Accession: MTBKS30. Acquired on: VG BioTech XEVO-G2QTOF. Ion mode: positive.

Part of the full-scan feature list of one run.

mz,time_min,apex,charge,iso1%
163.040,2.72,4.1e2,-,-
509.180,4.67,4.5e2,-,-
509.188,5.47,2.0e2,-,-
155.092,5.54,2.5e1,-,-
483.197,5.84,2.4e2,-,-
113.963,13.02,5.7e1,-,-
